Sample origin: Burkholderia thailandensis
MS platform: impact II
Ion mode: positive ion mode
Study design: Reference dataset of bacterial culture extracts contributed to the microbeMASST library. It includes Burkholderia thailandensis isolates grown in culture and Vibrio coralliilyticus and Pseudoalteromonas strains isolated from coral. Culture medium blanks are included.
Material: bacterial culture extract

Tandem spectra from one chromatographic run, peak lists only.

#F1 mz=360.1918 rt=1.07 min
70.0644 100
71.0680 6
84.0801 2
86.0957 10
98.0590 3
104.0522 16
116.0698 27
120.0801 31
127.0858 4
147.1123 3
155.0808 2
181.0968 3
199.1806 2
201.1048 6
217.1328 47
218.1360 7
227.1744 3
229.0990 9
229.1539 52
230.1567 6
244.1646 4
245.1275 65
246.1302 11
263.1381 19
264.1416 3
273.1563 11
360.1918 86

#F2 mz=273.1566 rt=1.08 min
70.0644 100
71.0676 6
84.0801 31
103.0538 3
120.0801 38
121.0833 3
127.0859 54
128.0892 3
129.1014 13
130.0855 17
147.1121 21
155.0807 28
156.0834 2
217.1326 11
226.1539 5
244.1644 47
245.1475 22
273.1567 14

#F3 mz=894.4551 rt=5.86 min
229.1545 2
261.1229 1
326.2074 11
327.2094 2
337.2242 1
340.1618 1
365.2190 2
383.2282 4
384.2316 1
453.2472 4
454.2463 2
466.2404 2
484.2772 4
485.2799 1
530.2966 1
538.3341 2
539.3356 1
549.3033 1
566.3298 8
567.3306 4
568.3339 1
579.3250 1
594.3258 2
790.4130 10
791.4167 4
792.4199 1
872.4507 3
872.9511 3
873.4526 2
885.9569 1
886.4548 1
891.4603 7
891.5282 11
892.4642 7
892.5297 10
894.4633 100

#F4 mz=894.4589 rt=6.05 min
466.2402 2
579.3247 1
790.4136 1
872.4493 3
872.9511 3
873.4518 2
873.9543 1
885.4557 1
885.9531 1
886.4550 1
894.4620 100

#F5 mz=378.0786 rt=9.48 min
209.1291 4
261.0605 8
272.0531 100
273.0559 15
288.0459 4
292.2038 4
299.0397 3
300.0480 25
301.0513 4
302.1862 4
317.0506 33
318.0537 7
340.6864 6
341.1862 2
360.0691 25
361.0737 5
376.2592 30
378.0793 92

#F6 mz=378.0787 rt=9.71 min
184.0642 2
261.0613 10
272.0532 100
273.0561 17
288.0479 4
289.0569 2
300.0481 20
301.0516 6
317.0501 33
318.0543 7
340.6840 7
341.1874 4
349.6902 2
360.0695 23
361.0727 4
376.2594 3
378.0796 86

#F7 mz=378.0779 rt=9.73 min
261.0605 9
272.0531 100
273.0565 20
274.0514 3
288.0471 2
289.0555 2
300.0486 24
301.0520 7
317.0506 35
318.0548 8
340.6849 4
341.1877 3
360.0692 26
361.0734 6
378.0793 90

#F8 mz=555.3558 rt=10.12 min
270.1851 100
271.1886 17
286.1801 69
287.1834 12

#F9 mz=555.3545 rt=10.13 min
270.1851 100
271.1886 17
286.1799 61
287.1833 10

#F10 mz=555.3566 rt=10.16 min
270.1852 100
271.1884 17
286.1801 49
287.1835 8

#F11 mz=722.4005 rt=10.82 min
123.0651 2
176.1047 2
206.1150 3
313.1649 1
432.2510 3
510.3355 4
646.3867 59
647.3901 23
648.3998 16
649.4034 1
722.4026 100

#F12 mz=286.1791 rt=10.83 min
120.0433 4
130.0648 3
146.0597 9
147.0672 3
158.0608 5
159.0680 11
162.0562 3
172.0758 5
173.0835 13
174.0544 7
175.0627 29
176.0688 5
184.0763 14
185.0797 3
186.0553 5
188.0706 5
198.0910 8
199.0979 3
202.0861 3
284.1267 8
284.2014 30
286.1805 100

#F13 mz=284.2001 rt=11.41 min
118.0651 1
130.0653 2
144.0808 10
145.0871 3
172.0757 5
173.0843 45
174.0879 12
184.0757 14
185.0802 2
186.0914 12
187.0979 5
198.0914 11
199.0976 4
200.1068 5
212.1072 4
213.1136 2
214.1226 2
284.2020 100

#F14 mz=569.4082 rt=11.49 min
284.2010 100
285.2044 20
286.2166 84
287.2201 11

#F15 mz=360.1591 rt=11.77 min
231.0825 5
259.0758 9
317.1053 37
318.1097 9
360.1594 100

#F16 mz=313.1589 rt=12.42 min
188.0713 16
189.0787 31
214.0865 36
298.1826 18
313.1602 100

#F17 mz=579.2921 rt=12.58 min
120.0442 39
121.0476 2
153.1275 7
290.1755 14
301.1411 100
302.1449 16

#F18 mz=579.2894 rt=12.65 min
120.0444 35
153.1277 7
290.1749 11
301.1413 100
302.1448 13

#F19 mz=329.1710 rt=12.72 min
91.0539 6
130.0650 4
144.0795 6
172.0766 11
173.0830 12
174.0892 6
176.0710 4
184.0765 6
186.0909 4
198.0906 9
212.1076 4
226.1229 4
329.1729 100

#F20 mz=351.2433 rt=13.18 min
208.1127 6
209.1079 33
210.1107 5
294.2088 7
306.2231 7
323.2482 5
351.2434 100

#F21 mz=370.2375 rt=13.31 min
162.0549 25
170.0589 5
188.0710 100
189.0738 9
209.1908 5
284.2007 13
370.2387 36

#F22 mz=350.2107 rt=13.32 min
120.0814 3
222.0917 8
236.1078 11
264.1017 5
350.2116 100

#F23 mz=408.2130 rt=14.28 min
390.2055 11
391.2037 4
408.2138 100

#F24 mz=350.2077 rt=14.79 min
95.0857 11
131.0025 12
239.2390 16
313.2752 15
350.2095 100

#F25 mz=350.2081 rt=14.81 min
131.0006 7
350.2090 100

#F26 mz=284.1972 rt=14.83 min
144.0807 17
159.0677 4
172.0768 13
173.0839 66
174.0878 9
183.0684 8
184.0754 14
186.0919 21
187.0958 8
197.0827 3
198.0915 46
199.0973 10
200.0703 14
200.1067 4
212.1075 7
228.1016 6
242.1175 4
269.1776 16
282.2789 11
284.2012 100

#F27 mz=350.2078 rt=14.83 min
112.0282 3
131.0021 4
350.2095 100

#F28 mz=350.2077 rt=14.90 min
350.2093 100

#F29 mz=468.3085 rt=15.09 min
144.0811 3
160.0759 3
172.0762 5
173.0835 10
174.0906 4
176.0704 3
184.0756 2
186.0911 6
198.0907 3
200.0714 4
228.1031 4
242.1181 2
282.1854 2
300.1964 100
301.1996 18
468.3113 46

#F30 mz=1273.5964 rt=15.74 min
525.1807 2
581.2436 41
582.2468 11
583.2523 2
637.3061 100
638.3098 33
639.3135 7
1273.6031 52

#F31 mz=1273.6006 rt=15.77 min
525.1829 2
581.2437 40
582.2473 12
583.2516 2
637.3062 100
638.3099 32
639.3129 6
1273.6044 60

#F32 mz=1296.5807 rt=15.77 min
637.3058 3
659.2880 100
660.2916 35
661.2967 8
977.4358 29
977.9383 31
978.4398 18
978.9430 5
979.4424 2
1296.5891 32

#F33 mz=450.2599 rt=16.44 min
184.0738 4
226.0838 15
269.1014 5
381.2994 4
450.2621 100

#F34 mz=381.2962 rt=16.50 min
379.2436 12
381.2985 100

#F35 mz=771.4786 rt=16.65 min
315.1050 38
333.1200 6
479.3718 21
771.4864 100

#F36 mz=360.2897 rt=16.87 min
95.0857 4
109.1010 3
120.0438 9
134.0963 4
158.0969 42
159.0986 4
176.1071 100
177.1110 13
256.2640 4
267.2669 6
341.3056 6

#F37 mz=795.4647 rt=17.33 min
300.1962 100
301.1996 19
302.2041 2
795.4685 21

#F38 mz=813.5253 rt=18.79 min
169.0472 4
267.1937 4
295.2268 7
315.1053 41
316.1075 8
333.1163 6
441.2947 9
521.4185 19
522.4216 7
587.3455 5
667.4751 5
813.5324 100

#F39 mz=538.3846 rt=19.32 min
214.1232 5
215.1302 7
240.1393 5
241.1430 4
268.1715 11
269.1716 4
326.2482 100
327.2517 20
328.2628 11
538.3897 47

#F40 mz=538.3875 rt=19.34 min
214.1241 6
215.1312 9
240.1395 4
268.1699 7
326.2489 100
327.2521 22
328.2640 13
538.3904 43
